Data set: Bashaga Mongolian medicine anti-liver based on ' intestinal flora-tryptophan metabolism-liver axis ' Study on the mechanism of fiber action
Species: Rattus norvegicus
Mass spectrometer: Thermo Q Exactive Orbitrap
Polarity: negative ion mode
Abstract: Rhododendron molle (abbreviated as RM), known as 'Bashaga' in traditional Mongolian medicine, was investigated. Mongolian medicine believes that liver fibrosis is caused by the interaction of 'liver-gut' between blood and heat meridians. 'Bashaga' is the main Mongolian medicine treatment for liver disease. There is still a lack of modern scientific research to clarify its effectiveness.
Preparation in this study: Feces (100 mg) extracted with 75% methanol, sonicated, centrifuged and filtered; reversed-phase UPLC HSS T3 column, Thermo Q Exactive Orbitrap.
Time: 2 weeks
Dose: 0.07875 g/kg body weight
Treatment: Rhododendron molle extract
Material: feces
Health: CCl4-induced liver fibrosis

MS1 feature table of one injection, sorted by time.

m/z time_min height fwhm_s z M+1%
161.0811 2.99 1.3e5 15 - -
218.0125 2.99 1.1e5 17 - -
213.9571 2.99 1.1e5 9 - -
263.0778 2.99 1.0e5 13 - -
271.0938 2.99 1.0e5 11 - -
258.1460 2.99 1.0e5 11 - -
188.0922 2.99 1.0e5 23 - -
231.0206 2.99 9.9e4 9 - -
247.0282 2.99 8.9e4 21 - -
168.0658 2.99 8.7e4 21 - -
299.1250 2.99 8.4e4 15 - -
226.0718 2.99 7.7e4 32 - -
289.0502 2.99 7.4e4 15 - -
270.0986 2.99 7.2e4 24 - -
353.1365 2.99 6.6e4 11 - -
429.0970 2.99 5.8e4 13 - -
143.0341 2.99 5.7e4 9 - -
375.1409 2.99 5.5e4 21 - -
358.1987 2.99 5.1e4 17 - -
261.0984 2.99 4.1e4 25 - -
322.0942 2.99 3.6e4 9 - -
275.1139 3.02 5.0e5 17 1 13
305.1607 3.02 4.0e5 21 1 17
318.0287 3.02 3.2e5 9 - -
222.0404 3.02 2.9e5 9 - -
231.0387 3.02 2.5e5 9 - -
269.1146 3.02 1.9e5 15 - -
277.1293 3.02 1.6e5 17 - -
251.0597 3.02 1.5e5 21 - -
307.1763 3.02 1.2e5 13 - -
229.0828 3.02 1.2e5 13 - -
175.0258 3.02 1.2e5 9 - -
201.1239 3.02 1.1e5 15 - -
230.0126 3.02 1.0e5 11 - -
213.0877 3.02 9.3e4 11 - -
231.1348 3.02 8.9e4 9 - -
205.1077 3.02 8.8e4 13 - -
308.0796 3.02 7.7e4 34 - -
255.0543 3.02 7.6e4 23 - -
346.1413 3.02 7.0e4 11 - -
273.0553 3.02 6.4e4 15 - -
299.0807 3.02 6.3e4 9 - -
341.1357 3.02 5.7e4 25 - -
297.1094 3.02 5.6e4 26 - -
367.1066 3.02 5.4e4 17 - -
312.1930 3.02 5.3e4 9 - -
219.1234 3.06 4.0e5 15 1 11
253.1194 3.06 2.9e5 11 - -
187.0969 3.06 2.0e5 15 - -
273.1344 3.06 1.9e5 28 - -
273.0983 3.06 1.8e5 19 - -
200.0923 3.06 1.6e5 13 - -
173.0448 3.06 1.4e5 19 - -
245.0124 3.06 1.4e5 9 - -
187.1082 3.06 1.1e5 11 - -
227.1399 3.06 8.7e4 11 - -
191.0378 3.06 7.8e4 9 - -
263.1501 3.06 7.7e4 17 - -
333.0763 3.06 7.7e4 21 - -
217.0714 3.06 7.5e4 28 - -
202.1080 3.06 7.4e4 11 - -
317.1245 3.06 7.1e4 19 - -
314.1250 3.06 6.8e4 17 - -
112.0392 3.06 4.3e4 11 - -
331.0131 3.06 3.8e4 11 - -
204.0297 3.09 4.7e5 9 - -
269.1509 3.09 4.3e5 9 - -
176.0346 3.09 2.4e5 11 - -
214.1081 3.09 1.6e5 13 - -
317.0337 3.09 1.4e5 15 - -
262.0871 3.09 1.2e5 9 - -
237.0437 3.09 1.2e5 25 - -
293.1511 3.09 9.3e4 17 - -
260.1141 3.09 8.7e4 17 - -
186.0402 3.09 8.5e4 13 - -
319.1399 3.09 7.7e4 21 - -
214.8796 3.09 6.7e4 21 - -
290.0708 3.09 5.2e4 17 - -
246.0441 3.09 5.1e4 24 - -
337.1411 3.09 4.8e4 19 - -
265.1481 3.09 4.5e4 19 - -
363.0756 3.09 4.4e4 19 - -
320.8866 3.09 3.6e4 13 - -
267.0910 3.13 3.8e5 11 - -
263.0596 3.13 3.7e5 17 - -
301.0943 3.13 3.0e5 9 - -
303.1561 3.13 2.8e5 9 - -
201.0222 3.13 2.8e5 9 - -
229.1555 3.13 1.9e5 13 - -
293.0704 3.13 1.9e5 13 - -
193.0976 3.13 1.4e5 9 - -
234.0403 3.13 1.3e5 9 - -
395.1713 3.13 1.3e5 9 - -
229.0715 3.13 1.2e5 24 - -
269.0781 3.13 1.1e5 13 - -
321.0651 3.13 1.0e5 24 - -
397.2231 3.13 1.0e5 22 - -
311.1250 3.13 8.7e4 11 - -
215.0492 3.13 8.6e4 13 - -
148.0394 3.13 8.4e4 11 - -
284.1140 3.13 7.1e4 9 - -
228.0875 3.13 6.9e4 30 - -
333.0651 3.13 6.6e4 13 - -
338.0888 3.13 6.6e4 11 - -
224.0561 3.13 6.4e4 39 - -
195.9054 3.13 4.7e4 11 - -
219.0328 3.13 4.2e4 19 - -
411.0869 3.13 3.6e4 11 - -
297.0662 3.17 2.3e5 11 - -
279.0181 3.17 2.3e5 7 - -
228.0333 3.17 2.1e5 9 - -
124.0393 3.17 2.1e5 15 - -
254.0669 3.17 1.6e5 11 - -
519.1444 3.17 1.4e5 9 - -
198.0766 3.17 1.4e5 26 - -
283.9868 3.17 1.3e5 9 - -
413.1014 3.17 1.2e5 17 - -
243.0619 3.17 1.1e5 17 - -
247.1185 3.17 1.1e5 19 - -
238.0717 3.17 1.1e5 11 - -
245.1028 3.17 1.0e5 26 - -
243.8992 3.17 1.0e5 34 - -
365.1369 3.17 9.9e4 11 - -
289.0389 3.17 9.8e4 26 - -
179.0342 3.17 7.7e4 11 - -
146.9225 3.17 7.6e4 34 - -
319.0494 3.17 7.2e4 19 - -
283.0938 3.17 7.0e4 28 - -
150.0552 3.17 6.4e4 9 - -
166.0502 3.17 6.2e4 13 - -
307.1664 3.17 6.1e4 11 - -
230.0306 3.17 6.0e4 11 - -
189.8574 3.17 4.6e4 24 - -
129.9353 3.17 4.6e4 24 - -
208.9360 3.17 4.3e4 15 - -
287.0598 3.17 4.3e4 15 - -
261.8511 3.17 4.1e4 13 - -
361.0601 3.17 3.9e4 15 - -
241.8987 3.17 3.9e4 17 - -
116.9316 3.17 3.6e4 17 - -
225.9263 3.17 3.6e4 15 - -
212.0924 3.17 3.4e4 17 - -
276.0990 3.20 5.4e5 9 - -
303.0909 3.20 5.4e5 30 1 22
239.1036 3.20 4.9e5 9 - -
341.0626 3.20 3.8e5 11 - -
383.0920 3.20 3.7e5 13 - -
273.0441 3.20 3.5e5 11 - -
187.0605 3.20 3.2e5 15 - -
321.1014 3.20 3.1e5 17 - -
241.0716 3.20 2.8e5 11 - -
145.0497 3.20 2.7e5 11 - -
323.1613 3.20 2.3e5 11 - -
259.0282 3.20 1.5e5 11 - -
291.1814 3.20 1.3e5 34 - -
282.0442 3.20 1.1e5 11 - -
356.0471 3.20 1.1e5 19 - -
297.0365 3.20 8.2e4 9 - -
391.1058 3.20 7.1e4 24 - -
185.0813 3.20 6.9e4 22 - -
181.0711 3.20 6.6e4 40 - -
350.0887 3.20 6.2e4 9 - -
158.9776 3.20 5.4e4 34 - -
143.8642 3.20 4.4e4 19 - -
245.8947 3.20 4.3e4 11 - -
203.0920 3.24 5.4e5 9 - -
175.0968 3.24 4.0e5 11 - -
295.0970 3.24 2.1e5 9 - -
269.0239 3.24 1.7e5 9 - -
323.1169 3.24 1.6e5 26 - -
199.8498 3.24 1.5e5 30 - -
305.0702 3.24 1.4e5 32 - -
348.1226 3.24 1.4e5 13 - -
332.0778 3.24 9.6e4 15 - -
187.8603 3.24 7.6e4 24 - -
349.1414 3.24 7.3e4 9 - -
201.8473 3.24 5.8e4 32 - -
345.1556 3.24 5.5e4 11 - -
300.1928 3.24 4.8e4 11 - -
237.0611 3.24 3.9e4 13 - -
295.1300 3.24 3.9e4 19 - -
303.1098 3.27 1.8e5 11 - -
269.1032 3.27 1.7e5 15 - -
289.1117 3.27 1.6e5 26 - -
392.1213 3.27 1.6e5 13 - -
335.0807 3.27 7.9e4 39 - -
311.1690 3.27 7.0e4 19 - -
169.0862 3.27 5.0e4 26 - -
261.1344 3.31 5.8e5 15 - -
301.1294 3.31 4.4e5 17 1 13
455.1019 3.31 4.4e5 13 1 27
351.0545 3.31 3.7e5 6 - -
281.1067 3.31 3.6e5 6 - -
472.2767 3.31 3.6e5 11 - -
425.1032 3.31 3.1e5 9 - -
271.1189 3.31 2.9e5 11 - -
409.2810 3.31 2.3e5 9 - -
243.1712 3.31 1.7e5 11 - -
279.0910 3.31 1.7e5 19 - -
485.1123 3.31 1.6e5 15 - -
483.0964 3.31 1.4e5 11 - -
349.0962 3.31 1.3e5 22 - -
257.0676 3.31 1.3e5 13 - -
453.0856 3.31 1.2e5 13 - -
277.0753 3.31 1.2e5 22 - -
289.1293 3.31 1.1e5 24 - -
513.1069 3.31 1.0e5 13 - -
296.1136 3.31 9.8e4 9 - -
389.0912 3.31 8.5e4 28 - -
459.1692 3.31 8.2e4 22 - -
216.0332 3.31 8.1e4 30 - -
411.1117 3.31 8.0e4 13 - -
311.1156 3.31 7.6e4 13 - -
301.0752 3.31 7.2e4 19 - -
347.0805 3.31 6.9e4 22 - -
359.0441 3.31 5.4e4 11 - -
335.2078 3.31 5.0e4 19 - -
255.0623 3.31 4.6e4 22 - -
109.0395 3.31 4.5e4 30 - -
271.0474 3.35 5.6e5 9 - -
269.0415 3.35 4.7e5 9 - -
319.0857 3.35 4.6e5 17 1 17
176.0345 3.35 3.8e5 11 - -
188.0345 3.35 3.6e5 9 - -
539.1706 3.35 2.8e5 9 - -
274.0334 3.35 2.6e5 9 - -
289.9984 3.35 2.5e5 9 - -
189.1125 3.35 1.9e5 15 - -
227.0570 3.35 1.8e5 9 - -
594.2410 3.35 1.7e5 9 - -
461.1849 3.35 1.5e5 39 - -
481.2995 3.35 1.4e5 24 - -
339.1115 3.35 1.0e5 13 - -
299.0706 3.35 9.2e4 15 - -
309.1375 3.35 9.0e4 15 - -
243.0871 3.35 8.8e4 11 - -
194.0453 3.35 8.6e4 22 - -
287.1040 3.35 7.3e4 17 - -
331.0859 3.35 7.2e4 26 - -
317.0701 3.35 5.9e4 24 - -
333.1558 3.35 5.8e4 15 - -
487.1645 3.35 5.6e4 9 - -
441.2129 3.35 5.5e4 28 - -
287.1137 3.35 5.5e4 26 - -
201.0762 3.38 5.0e5 9 - -
435.2058 3.38 4.3e5 17 - -
333.1348 3.38 3.6e5 13 - -
305.1065 3.38 3.2e5 41 - -
235.0644 3.38 2.9e5 26 - -
366.8874 3.38 2.8e5 11 - -
368.8844 3.38 2.8e5 11 - -
359.0806 3.38 2.4e5 15 - -
271.0824 3.38 2.1e5 11 - -
329.1607 3.38 2.0e5 45 - -
351.1482 3.38 1.8e5 9 - -
373.1768 3.38 1.7e5 9 - -
327.1450 3.38 1.5e5 38 - -
117.0545 3.38 1.4e5 9 - -
248.0561 3.38 1.2e5 9 - -
467.0656 3.38 1.1e5 13 - -
387.1231 3.38 1.1e5 15 - -
256.0698 3.38 1.0e5 13 - -
162.8381 3.38 1.0e5 28 - -
160.8411 3.38 9.7e4 28 - -
199.0969 3.38 9.5e4 32 - -
238.0178 3.38 9.4e4 9 - -
233.0487 3.38 6.7e4 15 - -
347.1713 3.38 6.6e4 26 - -
183.0656 3.38 6.3e4 13 - -
407.1358 3.38 5.7e4 11 - -
379.1764 3.42 5.5e5 11 - -
314.1068 3.42 3.6e5 9 1 19
153.8676 3.42 3.2e5 43 - -
243.0807 3.42 2.7e5 9 - -
515.1227 3.42 2.5e5 13 - -
365.1272 3.42 2.2e5 17 - -
135.8937 3.42 1.9e5 34 - -
155.8646 3.42 1.9e5 43 - -
260.1221 3.42 1.7e5 19 - -
471.1331 3.42 1.5e5 24 - -
233.1391 3.42 1.4e5 17 - -
262.0713 3.42 1.4e5 21 - -
501.1435 3.42 1.3e5 11 - -
132.8991 3.42 1.1e5 26 - -
277.1558 3.42 1.1e5 15 - -
137.8908 3.42 8.4e4 26 - -
151.0390 3.42 8.2e4 26 - -
176.8252 3.42 6.9e4 24 - -
196.0609 3.42 6.6e4 11 - -
312.6121 3.42 5.8e4 13 - -
255.0872 3.45 3.6e5 17 - -
361.1414 3.45 2.4e5 11 - -
159.0653 3.45 2.1e5 9 - -
199.8043 3.45 1.2e5 17 - -
220.0610 3.49 5.7e5 8 - -
295.1220 3.49 4.2e5 8 - -
133.0647 3.49 3.9e5 8 - -
486.2532 3.49 3.0e5 13 - -
303.6065 3.49 2.8e5 15 2 28
276.0183 3.49 2.5e5 8 - -
249.0802 3.49 1.8e5 13 - -
135.0439 3.49 1.7e5 8 - -
304.6144 3.49 1.4e5 24 - -
323.0801 3.49 1.2e5 13 - -
681.2763 3.49 8.4e4 24 - -
391.1976 3.49 6.6e4 13 - -
671.2754 3.52 5.8e5 9 - -
466.2922 3.52 5.6e5 11 - -
427.2335 3.52 5.3e5 30 1 29
343.0489 3.52 5.1e5 13 - -
345.1005 3.52 5.1e5 30 1 15
423.0755 3.52 3.9e5 11 - -
377.2181 3.52 3.5e5 19 - -
253.1079 3.52 3.4e5 11 - -
343.0857 3.52 3.2e5 26 - -
264.9444 3.52 3.2e5 8 - -
275.0596 3.52 3.0e5 13 - -
331.1761 3.52 2.9e5 21 - -
665.2827 3.52 2.7e5 15 - -
353.1970 3.52 2.5e5 8 - -
435.2598 3.52 2.4e5 23 - -
299.1135 3.52 2.1e5 17 - -
329.0696 3.52 2.1e5 11 - -
276.0852 3.52 2.1e5 11 - -
473.3229 3.52 1.8e5 8 - -
317.1604 3.52 1.8e5 26 - -
247.1550 3.52 1.7e5 21 - -
249.9967 3.52 1.7e5 8 - -
449.1461 3.52 1.7e5 11 - -
215.1282 3.52 1.6e5 17 - -
415.1424 3.52 1.5e5 13 - -
213.0764 3.52 1.5e5 36 - -
419.2285 3.52 1.5e5 32 - -
513.1766 3.52 1.4e5 9 - -
461.1482 3.52 1.3e5 19 - -
234.0563 3.52 1.3e5 8 - -
319.1300 3.52 1.3e5 15 - -
393.1561 3.52 1.3e5 11 - -
281.0784 3.52 1.2e5 11 - -
222.0767 3.52 1.0e5 28 - -
464.2764 3.52 1.0e5 15 - -
439.1067 3.52 9.7e4 15 - -
439.1639 3.52 9.0e4 28 - -
307.1222 3.56 5.7e5 11 - -
723.5018 3.56 5.5e5 9 - -
853.5760 3.56 5.3e5 8 1 61
201.1125 3.56 5.0e5 13 - -
319.2124 3.56 3.1e5 15 - -
229.1078 3.56 2.8e5 28 - -
424.2191 3.56 2.5e5 9 - -
591.2815 3.56 2.4e5 13 - -
545.3332 3.56 1.9e5 19 - -
203.1282 3.56 1.9e5 13 - -
303.1812 3.56 1.9e5 19 - -
288.6195 3.56 1.8e5 13 - -
313.1295 3.56 1.8e5 9 - -
457.1173 3.56 1.7e5 13 - -
425.2184 3.56 1.7e5 45 - -
171.0654 3.56 1.3e5 11 - -
635.3098 3.56 1.1e5 19 - -
379.1425 3.56 1.0e5 8 - -
468.2459 3.56 1.0e5 21 - -
284.1586 3.56 9.3e4 23 - -
451.2549 3.56 8.5e4 19 - -
411.2030 3.56 7.7e4 24 - -
197.0812 3.56 7.7e4 19 - -
231.1233 3.59 5.5e5 13 - -
441.1223 3.59 4.3e5 11 - -
146.0600 3.59 4.2e5 11 - -
253.0714 3.59 4.2e5 13 - -
254.1032 3.59 3.8e5 8 - -
190.0502 3.59 3.0e5 11 - -
333.1919 3.59 2.9e5 17 - -
393.2863 3.59 2.5e5 13 - -
196.0066 3.59 2.5e5 8 - -
275.1500 3.59 2.4e5 11 - -
323.1612 3.59 2.2e5 13 - -
470.2602 3.59 1.9e5 21 - -
439.2919 3.59 1.6e5 8 - -
221.0849 3.59 1.4e5 17 - -
252.0334 3.59 1.2e5 13 - -
349.1326 3.63 4.0e5 15 - -
263.0960 3.63 3.8e5 15 - -
289.0753 3.63 3.5e5 13 - -
237.0804 3.63 3.3e5 13 - -
456.2816 3.63 2.7e5 13 - -
399.0837 3.63 2.4e5 9 - -
181.0862 3.63 2.1e5 11 - -
423.2965 3.63 2.1e5 11 - -
498.2555 3.63 1.7e5 15 - -
236.0721 3.63 1.6e5 11 - -
563.2886 3.63 1.3e5 11 - -
589.2676 3.63 1.0e5 13 - -
283.1550 3.67 5.6e5 39 - -
313.1657 3.67 5.4e5 26 - -
385.0931 3.67 5.2e5 9 - -
285.1343 3.67 4.7e5 34 - -
591.3190 3.67 4.1e5 9 - -
403.1406 3.67 3.8e5 13 - -
443.0983 3.67 3.3e5 8 - -
